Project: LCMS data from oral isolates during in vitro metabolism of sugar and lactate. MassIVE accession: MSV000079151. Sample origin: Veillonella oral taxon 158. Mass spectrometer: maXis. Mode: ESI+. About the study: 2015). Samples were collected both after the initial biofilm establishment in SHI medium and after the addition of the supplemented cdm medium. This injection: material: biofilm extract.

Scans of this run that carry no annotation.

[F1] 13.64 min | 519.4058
No.;mz;I(rel)
1;519.3998;10000
2;226.9527;2708
3;270.3149;2091
4;517.3834;2037
5;181.1590;1876
6;496.3369;1876
7;137.1333;1796
8;244.9655;1663
9;479.3789;1528
10;405.1557;1367
11;249.9179;1313
12;233.0867;1287
13;260.9511;1234
14;380.9374;1207
15;449.3290;1207
16;481.3570;1207
17;477.3028;1180
18;516.3644;1180
19;134.9975;1153
20;502.3673;1126
21;463.3067;1099
22;282.2828;1072

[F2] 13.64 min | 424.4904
No.;mz;I(rel)
1;357.2752;10000
2;242.2886;7117
3;228.2640;5422
4;159.9656;5168
5;287.9687;5168
6;311.2758;5000
7;137.0610;4661
8;388.3804;4322
9;401.2355;4322
10;354.1736;3983
11;422.3635;3897
12;229.2680;3812
13;148.0948;3729
14;338.2067;3729
15;244.8436;3644
16;353.6895;3473
17;354.8769;3473
18;419.1956;3473
19;360.1828;3390
20;393.7050;3305
21;402.9515;3305
22;218.9131;3051

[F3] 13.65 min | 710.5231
No.;mz;I(rel)
1;495.2611;10000
2;663.4515;5439
3;551.3248;5215
4;708.5125;4849
5;439.2029;3596
6;496.2667;2761
7;664.4600;2681
8;710.5254;2167
9;552.3298;1926
10;707.4927;1798
11;607.3846;1381
12;665.4489;1381
13;424.2675;1108
14;336.9306;1043
15;417.3640;1043
16;553.3364;1043
17;243.9418;1027
18;378.2771;1027
19;440.2071;995
20;564.5365;963
21;226.9492;947
22;313.1075;947

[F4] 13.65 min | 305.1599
No.;mz;I(rel)
1;305.1576;10000
2;173.1152;812
3;280.2632;812
4;151.1327;664
5;210.9974;591
6;243.8920;591
7;212.2365;529
8;150.1263;504
9;303.1393;504

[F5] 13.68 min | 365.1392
No.;mz;I(rel)
1;226.9509;10000
2;158.9625;5545
3;338.3569;3262
4;236.2054;3097
5;184.0851;2935
6;363.2782;2772
7;242.0649;2717
8;363.3435;2554
9;327.2261;2391
10;125.0083;2283
11;273.0607;1902
12;285.3002;1740
13;148.0827;1631
14;149.0943;1631
15;302.7603;1631
16;299.9584;1522
17;228.1357;1142

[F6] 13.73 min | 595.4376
No.;mz;I(rel)
1;595.4354;10000
2;423.3242;4026
3;132.9842;1493
4;219.2078;1450
5;296.3195;1450
6;459.8863;1428
7;320.8709;1407
8;226.9504;1234
9;322.8668;1234
10;332.2203;1234
11;558.5381;1190
12;195.0916;1147
13;593.4133;1147
14;136.1075;1125
15;243.2151;1125
16;389.9195;1125
17;579.5683;1125
18;309.3090;1104
19;338.3423;1104
20;508.7844;1082
21;525.7848;1082
22;267.2091;1061

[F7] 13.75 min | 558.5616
No.;mz;I(rel)
1;558.5567;10000
2;226.9536;1931
3;556.4373;1779
4;135.0034;1454
5;284.9103;1410
6;136.1236;1367
7;226.8786;1259
8;341.2182;1237
9;218.9219;1215
10;311.3246;1215
11;369.3752;1193
12;544.4100;1193
13;150.1312;1171
14;286.9092;1171
15;150.1483;1128
16;479.0130;1107
17;158.9599;1063
18;229.1083;1041
19;370.3499;1041
20;270.9775;1019
21;353.9140;1019
22;538.4456;1019

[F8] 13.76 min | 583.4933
No.;mz;I(rel)
1;583.4901;10000
2;135.0056;1957
3;536.5684;1884
4;226.9522;1539
5;243.9379;1504
6;158.9633;1486
7;538.5703;1359
8;107.9711;1232
9;501.9614;1232
10;226.2525;1160
11;228.1973;1123
12;581.4600;1105
13;537.5731;1051
14;580.3008;1051
15;294.9413;1033
16;303.2348;1014
17;448.3760;996
18;284.8499;960
19;346.8845;960
20;566.5005;960
21;379.9278;942
22;503.9699;942

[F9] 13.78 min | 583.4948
No.;mz;I(rel)
1;583.4904;10000
2;285.2192;815
3;539.3306;791
4;145.1139;767
5;195.2164;756
6;150.1281;732
7;336.7988;720
8;215.1251;709
9;197.1202;685
10;282.2823;661
11;132.9909;649
12;181.0865;649
13;447.9233;649
14;379.9190;638
15;362.9276;626
16;536.5610;614
17;279.2879;567
18;311.9234;567
19;391.9056;567
20;425.3090;567
21;226.9594;555
22;520.4948;555

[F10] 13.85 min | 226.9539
No.;mz;I(rel)
1;166.0687;10000
2;158.9588;9859
3;115.9595;8496
4;170.1534;8496
5;199.1175;8222
6;186.9855;8081
7;225.1402;8081
8;114.9608;7533
9;145.9518;6985
10;207.1872;6985
11;169.0777;6300
12;184.2065;6163
13;116.9818;5478
14;212.1233;5478
15;225.1671;4793

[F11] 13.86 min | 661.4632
No.;mz;I(rel)
1;661.4610;10000
2;659.4319;2947
3;658.4364;2495
4;226.9523;2338
5;359.2208;2180
6;468.3727;1925
7;327.1935;1906
8;659.5135;1866
9;489.3459;1650
10;591.4875;1473
11;355.2067;1415
12;111.0806;1316
13;155.1023;1296
14;358.1986;1296
15;459.3354;1257
16;135.0136;1199
17;299.1970;1199
18;338.3383;1199
19;590.5261;1159
20;357.2179;1140
21;658.6118;1140
22;109.1022;1120

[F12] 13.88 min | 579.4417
No.;mz;I(rel)
1;579.4367;10000
2;226.9525;2739
3;270.9746;2307
4;577.4117;1731
5;135.0016;1682
6;359.8881;1394
7;539.4156;1394
8;577.6003;1370
9;577.3377;1322
10;209.0793;1226
11;245.1897;1226
12;195.0970;1202
13;577.5621;1178
14;323.2134;1154
15;325.2022;1154
16;576.3976;1154
17;351.3615;1106
18;548.3314;1058
19;269.2264;1010
20;379.9316;1010
21;539.4619;1010
22;536.6505;986

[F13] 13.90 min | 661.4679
No.;mz;I(rel)
1;661.4613;10000
2;489.3484;1172
3;591.4977;1144
4;327.2258;1077
5;357.2059;955
6;496.4430;860
7;659.4532;690
8;438.3607;643
9;164.0076;634
10;339.1880;624
11;375.2043;624
12;155.1419;614
13;468.3769;614
14;658.4722;605
15;155.1055;595
16;167.9771;595
17;338.7044;595
18;150.1282;558
19;362.9488;558
20;489.0831;558
21;495.2739;558
22;288.1374;539

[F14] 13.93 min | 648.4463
No.;mz;I(rel)
1;645.4468;10000
2;262.2513;8083
3;325.1733;6834
4;359.2193;5915
5;135.0079;5748
6;646.4536;5418
7;200.9482;5251
8;648.4384;5251
9;136.1096;5167
10;343.2260;5000
11;645.5361;5000
12;360.1333;4833
13;197.9764;4666
14;447.8828;4666
15;645.1769;4666
16;355.1841;4415
17;588.5807;4415
18;359.1445;4248
19;360.2209;4248
20;479.3654;4248
21;151.1277;4165
22;325.8987;4165

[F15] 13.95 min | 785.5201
No.;mz;I(rel)
1;184.0729;10000
2;785.5129;7500
3;783.5629;3086
4;783.8466;2191
5;621.9399;2161
6;651.0593;1914
7;741.5414;1914
8;175.9547;1882
9;185.1178;1852
10;628.4487;1821
11;515.8876;1759
12;588.5326;1759
13;647.7476;1759
14;645.4803;1729
15;185.0772;1698
16;782.5636;1698
17;470.3237;1666
18;633.4376;1666
19;505.3197;1636
20;122.0993;1573
21;217.1058;1573
22;268.9586;1573

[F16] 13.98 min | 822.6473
No.;mz;I(rel)
1;822.6448;10000
2;226.9509;2590
3;173.0918;1727
4;152.1376;1409
5;270.9864;1340
6;243.9409;1295
7;217.1048;1250
8;217.0826;1227
9;329.1731;1227
10;651.8627;1227
11;820.5648;1227
12;184.0712;1205
13;746.8684;1205
14;819.6530;1205
15;218.9258;1182
16;264.2764;1182
17;762.5099;1182
18;252.2741;1159
19;662.5972;1159
20;553.3952;1136
21;640.5105;1136
22;646.6232;1136

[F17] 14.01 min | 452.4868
No.;mz;I(rel)
1;452.4805;10000
2;256.2646;1892
3;228.2330;1223
4;315.0084;1055
5;270.3214;862
6;97.0654;850
7;285.2933;785
8;301.1451;785
9;344.0066;772
10;450.2743;772
11;247.9804;708
12;227.1154;695
13;449.3457;695
14;413.2554;669
15;394.3409;643
16;397.0526;630
17;437.3655;630
18;450.7347;630
19;450.3655;618
20;135.0063;592
21;263.1223;579
22;207.9557;566

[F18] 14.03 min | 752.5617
No.;mz;I(rel)
1;752.5513;10000
2;750.5322;2435
3;120.9664;2393
4;164.0049;2177
5;173.0917;1982
6;589.5468;1810
7;617.5512;1594
8;169.1322;1531
9;145.9952;1466
10;261.1537;1466
11;430.9218;1466
12;749.5238;1466
13;535.3607;1444
14;326.8805;1357
15;589.3299;1337
16;244.9843;1315
17;502.8670;1315
18;177.0328;1293
19;477.3115;1272
20;150.1324;1250
21;579.4099;1207
22;226.9528;1185

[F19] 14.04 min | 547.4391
No.;mz;I(rel)
1;547.4325;10000
2;545.3704;8145
3;298.3451;6484
4;545.5084;4705
5;508.5562;3398
6;158.9654;2886
7;264.3183;2727
8;544.8931;2610
9;216.9242;2490
10;312.2805;2451
11;136.0053;2411
12;245.1870;2372
13;544.3776;2292
14;348.2870;2253
15;410.8579;2253
16;151.1352;2213
17;340.9903;2213
18;284.1819;2174
19;298.7498;2134
20;219.9777;2095
21;476.3858;2095
22;545.4434;2095

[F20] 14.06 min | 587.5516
No.;mz;I(rel)
1;587.5489;10000
2;585.4719;3296
3;136.1144;1617
4;549.4413;1509
5;150.1313;1400
6;583.4169;1027
7;387.8550;964
8;259.1732;948
9;343.2247;902
10;585.5693;855
11;318.1991;840
12;545.1719;824
13;340.1787;778
14;251.0582;762
15;227.9561;731
16;203.1311;715
17;519.3155;715
18;584.5952;700
19;226.9568;684
20;320.8351;653
21;585.3813;653
22;422.8831;638

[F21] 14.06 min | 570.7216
No.;mz;I(rel)
1;570.7145;10000
2;530.5341;5810
3;531.5262;3735
4;568.5535;2905
5;568.4860;2867
6;512.3593;2679
7;279.1751;2489
8;229.0997;2453
9;287.2329;2377
10;159.9681;2226
11;250.8501;2075
12;172.0356;2037
13;568.3163;2037
14;379.2261;2000
15;503.8851;2000
16;549.5532;2000
17;301.2144;1962
18;550.4073;1962
19;532.5279;1924
20;567.2967;1887
21;299.1628;1811
22;526.1360;1773

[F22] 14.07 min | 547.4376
No.;mz;I(rel)
1;547.4354;10000
2;298.3470;6367
3;545.4058;4734
4;545.3621;4570
5;528.3295;2939
6;226.9511;2654
7;181.0840;2367
8;176.0367;2205
9;218.9750;2163
10;545.4554;2123
11;175.1508;2081
12;412.8569;2000
13;147.1180;1959
14;545.6139;1959
15;544.2801;1919
16;210.1832;1837
17;296.3502;1837
18;129.9878;1796
19;410.9810;1796
20;227.9501;1755
21;431.8974;1755
22;545.5443;1755

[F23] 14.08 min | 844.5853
No.;mz;I(rel)
1;844.5759;10000
2;841.7787;922
3;200.9527;909
4;373.1848;883
5;842.0906;830
6;265.9675;817
7;151.1253;804
8;497.2859;778
9;669.8598;738
10;709.8481;738
11;217.1089;724
12;438.9109;712
13;842.6379;712
14;774.5417;698
15;842.5350;698
16;270.9630;685
17;455.1862;685
18;173.0759;672
19;629.4319;672
20;706.7920;672
21;775.5375;672
22;841.6749;672

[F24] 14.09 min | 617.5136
No.;mz;I(rel)
1;617.5065;10000
2;539.9960;7632
3;615.5739;7500
4;173.0800;5923
5;540.1414;5527
6;331.9588;4868
7;150.1312;4473
8;164.1445;4080
9;344.0360;4014
10;174.0775;3618
11;297.1797;3552
12;331.1870;3552
13;600.5572;3552
14;249.1067;3486
15;217.1058;3420
16;290.1170;3420
17;615.4306;3420
18;615.5018;3420
19;331.2304;3354
20;247.9271;3289
21;452.4309;3289
22;158.9628;3157

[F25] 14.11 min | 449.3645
No.;mz;I(rel)
1;449.3584;10000
2;226.9516;2788
3;447.3439;1880
4;362.9829;1343
5;380.0284;1322
6;381.8735;1281
7;242.2970;1240
8;244.9528;1136
9;261.1375;1074
10;252.8776;1053
11;390.3633;1033
12;447.2882;971
13;245.9943;950
14;314.8564;930
15;354.4232;930
16;402.9592;930
17;158.9602;909
18;243.9449;909
19;406.3340;847
20;434.3987;764
21;329.1799;723
22;135.0021;661

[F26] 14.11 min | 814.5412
No.;mz;I(rel)
1;150.1275;10000
2;814.5363;6260
3;184.0700;2925
4;810.6033;2732
5;270.9709;2495
6;151.1319;1785
7;359.2012;1720
8;605.5812;1677
9;545.8919;1440
10;779.4844;1398
11;631.5357;1333
12;812.4978;1333
13;217.1058;1268
14;226.9601;1268
15;430.9174;1204
16;575.8987;1204
17;730.4786;1140
18;240.0624;1118
19;474.9524;1118
20;704.4606;1118
21;717.4933;1118
22;390.8588;1075

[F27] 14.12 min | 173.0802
No.;mz;I(rel)
1;173.0787;10000
2;160.1053;1191
3;148.9790;782
4;144.0859;578
5;146.0793;565
6;134.0948;529
7;135.1049;457
8;143.0714;457

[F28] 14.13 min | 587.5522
No.;mz;I(rel)
1;587.5461;10000
2;134.9978;1265
3;585.4626;1058
4;468.3059;731
5;301.1830;698
6;353.0682;687
7;585.3745;643
8;433.8970;622
9;299.1659;611
10;578.8108;611
11;383.3215;600
12;450.9542;589
13;458.9089;578
14;156.9892;556
15;521.5078;556
16;312.9981;545
17;525.4647;534
18;558.3633;523
19;384.8582;512
20;585.5312;512
21;507.4110;491
22;226.9597;480

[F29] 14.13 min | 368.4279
No.;mz;I(rel)
1;368.4241;10000
2;219.1721;655
3;301.0898;629
4;327.2323;543
5;328.2273;526
6;235.2060;482
7;135.0020;448
8;341.0709;448
9;164.9165;431
10;105.0688;422
11;117.0658;414
12;117.1347;396
13;129.9877;396
14;156.1400;345
15;216.9224;336
16;353.1841;336
17;365.9425;302
18;226.9504;293
19;302.2091;276
20;364.6835;276
21;366.1634;276

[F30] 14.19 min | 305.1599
No.;mz;I(rel)
1;305.1594;10000
2;137.1123;800
3;289.1182;707
4;111.1164;696
5;303.1451;696
6;263.1419;661
7;245.2210;615
8;172.1113;603
9;150.9346;290

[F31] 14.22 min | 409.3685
No.;mz;I(rel)
1;409.3667;10000
2;135.0006;1368
3;250.1802;1064
4;407.2256;717
5;158.9655;651
6;283.2423;641
7;407.3743;641
8;320.3435;532
9;341.2184;489
10;407.2859;478
11;248.1531;467
12;242.2880;456
13;365.2810;456
14;202.9894;413
15;216.9214;402
16;376.3214;391
17;338.2984;348
18;270.9700;337
19;406.9928;315
20;404.3913;304

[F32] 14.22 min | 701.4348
No.;mz;I(rel)
1;701.4302;10000
2;226.9555;2328
3;563.5323;1438
4;699.4968;1251
5;430.9096;1216
6;623.9376;854
7;311.3052;842
8;362.9207;842
9;274.1833;807
10;637.2810;772
11;524.3438;737
12;458.9906;714
13;699.4796;714
14;270.9831;702
15;656.5355;702
16;135.0022;690
17;200.9527;690
18;332.1914;667
19;277.2135;655
20;310.9282;655
21;164.0439;643
22;697.4171;643

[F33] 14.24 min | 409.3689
No.;mz;I(rel)
1;409.3658;10000
2;270.9837;1067
3;135.0041;883
4;283.2388;728
5;216.9184;524
6;237.2312;524
7;250.1824;514
8;407.0449;495
9;150.1313;475
10;227.1786;475
11;407.3777;475
12;226.9477;446
13;282.9554;417
14;404.0391;349
15;293.1659;330
16;382.3369;330
17;407.2256;242

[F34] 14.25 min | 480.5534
No.;mz;I(rel)
1;480.5547;10000
2;441.3036;1455
3;478.4341;1339
4;478.3514;1247
5;478.4994;1178
6;285.9258;1108
7;228.2327;1085
8;237.1944;993
9;135.0068;947
10;320.2509;878
11;158.9654;831
12;243.9357;808
13;478.4036;808
14;475.9300;786
15;294.9337;693
16;400.9966;670
17;360.8858;646

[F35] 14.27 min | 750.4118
No.;mz;I(rel)
1;709.3785;10000
2;711.3795;7324
3;710.3857;5220
4;712.3823;1559
5;216.9331;698
6;747.5367;681
7;542.9255;588
8;142.9454;571
9;713.3908;571
10;653.3337;562
11;478.8565;554
12;708.7360;520
13;589.5428;511
14;126.9428;503
15;226.9473;494
16;711.2867;486
17;710.5236;477
18;184.0717;468
19;425.3342;468
20;218.1013;451
21;445.3642;451
22;596.7307;443

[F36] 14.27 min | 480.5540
No.;mz;I(rel)
1;480.5490;10000
2;218.1160;1362
3;223.1383;1343
4;277.9098;1302
5;242.2818;1243
6;343.8778;1223
7;293.1591;1182
8;226.9573;1162
9;464.4724;1082
10;478.5125;1082
11;276.9286;1022
12;383.0455;982
13;184.9782;962
14;416.0277;962
15;422.2043;962
16;437.3410;902
17;352.8929;882
18;442.0064;842
19;343.2212;822
20;417.3724;782
21;218.1895;742
22;442.2910;701

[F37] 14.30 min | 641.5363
No.;mz;I(rel)
1;641.5308;10000
2;357.1989;1887
3;341.2129;1752
4;311.2953;1735
5;359.2131;1344
6;639.4057;1344
7;150.1362;1310
8;135.0044;1224
9;639.5254;1207
10;137.1310;1140
11;358.2170;1140
12;283.2599;1122
13;281.1586;1105
14;466.9940;1088
15;284.2559;1055
16;250.0094;1038
17;312.2968;1038
18;624.3603;1038
19;136.1142;1021
20;359.1715;1021
21;287.1691;1003
22;313.1360;1003

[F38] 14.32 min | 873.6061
No.;mz;I(rel)
1;873.6002;10000
2;265.9658;4922
3;226.9581;2106
4;474.9366;1921
5;735.8255;1815
6;741.8899;1763
7;158.9605;1685
8;489.3525;1685
9;746.8741;1685
10;135.0023;1605
11;491.9357;1605
12;392.8766;1500
13;695.8940;1500
14;137.0052;1473
15;326.1940;1473
16;843.5885;1473
17;455.3738;1448
18;465.2282;1448
19;379.9205;1421
20;398.9272;1421
21;601.9076;1421
22;808.5873;1421

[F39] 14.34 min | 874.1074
No.;mz;I(rel)
1;874.1043;10000
2;872.5790;2544
3;244.3028;1290
4;735.8242;1234
5;805.5967;1215
6;531.5462;1177
7;474.9457;1158
8;328.9448;1119
9;669.8920;1119
10;135.0023;1100
11;829.1082;1081
12;150.1315;1063
13;309.9956;1063
14;396.9225;1063
15;746.8797;1044
16;378.8933;1006
17;406.9615;987
18;255.1173;968
19;668.8725;968
20;610.9324;949
21;807.6225;949
22;844.0578;930

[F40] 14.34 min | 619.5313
No.;mz;I(rel)
1;540.0042;10000
2;619.5307;5215
3;617.4256;3735
4;188.0105;3550
5;269.9347;3025
6;415.9777;3025
7;558.0302;3025
8;393.9724;2900
9;333.9546;2686
10;395.9608;2593
11;455.9949;2561
12;617.5170;2314
13;330.0296;2098
14;414.9854;2098
15;477.9926;2068
16;457.9866;2037
17;241.9537;2006
18;168.0006;1945
19;247.9276;1914
20;287.2434;1914
21;331.9667;1882
22;351.9591;1882

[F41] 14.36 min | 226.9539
No.;mz;I(rel)
1;158.9653;10000
2;128.1430;5191
3;212.1033;4888
4;161.9706;4504
5;184.0744;4122
6;111.1123;4046
7;184.2056;4046
8;145.9545;3664
9;225.1405;3664
10;208.1684;3589
11;211.1277;3513
12;158.0935;3054
13;126.9675;2749
14;193.1562;2672
15;225.2600;2444
16;183.0902;2138
17;184.9665;1986

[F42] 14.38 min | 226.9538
No.;mz;I(rel)
1;90.9760;10000
2;184.1999;8129
3;112.1172;5270
4;149.1308;5000
5;158.9600;4644
6;170.0860;4466
7;210.1083;4286
8;196.1103;4197
9;225.1374;4197
10;125.0974;4019
11;166.1714;4019
12;224.1978;3841
13;185.1018;3660
14;225.2031;3571
15;184.0824;3216
16;211.1276;2857

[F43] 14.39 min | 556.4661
No.;mz;I(rel)
1;556.4629;10000
2;352.8952;1318
3;218.9191;766
4;226.9529;734
5;216.9229;723
6;553.6469;670
7;401.9216;659
8;355.0908;626
9;336.9274;583
10;485.3848;583
11;150.1264;572
12;422.9691;572
13;200.9444;551
14;553.6010;551
15;158.9666;540
16;265.9652;508
17;485.4330;508
18;547.3954;508
19;354.0115;497
20;416.9983;486
21;255.1679;475
22;468.5304;475

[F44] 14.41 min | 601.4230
No.;mz;I(rel)
1;601.4234;10000
2;226.9529;3254
3;215.1749;2676
4;599.4741;2227
5;233.0764;2034
6;147.1202;1584
7;158.9671;1456
8;261.2115;1371
9;265.0823;1328
10;561.9905;1306
11;462.8697;1263
12;574.8153;1242
13;185.1342;1178
14;219.2135;1157
15;312.1714;1135
16;328.9057;1135
17;398.9147;1135
18;598.4607;1135
19;328.9346;1113
20;362.9186;1113
21;133.0980;1092
22;310.0092;1092

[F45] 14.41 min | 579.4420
No.;mz;I(rel)
1;579.4337;10000
2;211.0935;2937
3;296.3090;1609
4;443.9495;1609
5;223.1083;1422
6;158.9666;1328
7;395.0763;1259
8;323.2027;1235
9;512.0212;1235
10;521.5672;1235
11;135.0067;1212
12;538.3762;1212
13;577.4091;1189
14;240.2321;1119
15;438.2817;1119
16;509.9968;1096
17;562.5143;1096
18;493.4370;1072
19;258.9328;1002
20;299.2521;1002
21;397.2827;1002
22;304.9804;956

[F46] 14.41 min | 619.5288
No.;mz;I(rel)
1;539.9975;10000
2;477.9895;8145
3;619.5236;5225
4;415.9706;4072
5;579.4331;3342
6;413.9711;3203
7;291.9372;2922
8;211.0937;2781
9;455.9961;2668
10;270.9828;2612
11;334.9333;2163
12;232.9833;2135
13;393.9678;2135
14;478.0682;2135
15;257.0054;2079
16;125.9965;1910
17;254.9389;1882
18;479.0085;1882
19;617.5180;1882
20;246.9223;1854
21;252.1661;1826
22;494.0314;1826

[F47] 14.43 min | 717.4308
No.;mz;I(rel)
1;717.4268;10000
2;497.2764;5107
3;158.9644;2861
4;498.2848;2479
5;499.2864;2203
6;447.9023;1547
7;577.5664;1398
8;642.5968;1398
9;431.2110;1377
10;193.1560;1313
11;294.2820;1313
12;589.4409;1313
13;167.9811;1293
14;358.3080;1271
15;287.2463;1250
16;151.1107;1229
17;351.2086;1229
18;139.0087;1208
19;270.9787;1208
20;325.2740;1208
21;123.1152;1187
22;378.8966;1187

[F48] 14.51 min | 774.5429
No.;mz;I(rel)
1;774.5327;10000
2;771.5914;3242
3;226.9522;2241
4;184.0735;2190
5;167.9818;2156
6;150.1308;1742
7;430.9102;1310
8;589.3970;1224
9;266.1709;1190
10;441.1985;1190
11;134.9997;1138
12;185.9853;1121
13;352.9088;1121
14;488.8497;1104
15;383.9335;1086
16;772.7138;1086
17;439.3987;1052
18;427.2635;1017
19;164.0054;1000
20;270.9826;966
21;186.0043;948
22;158.9677;931
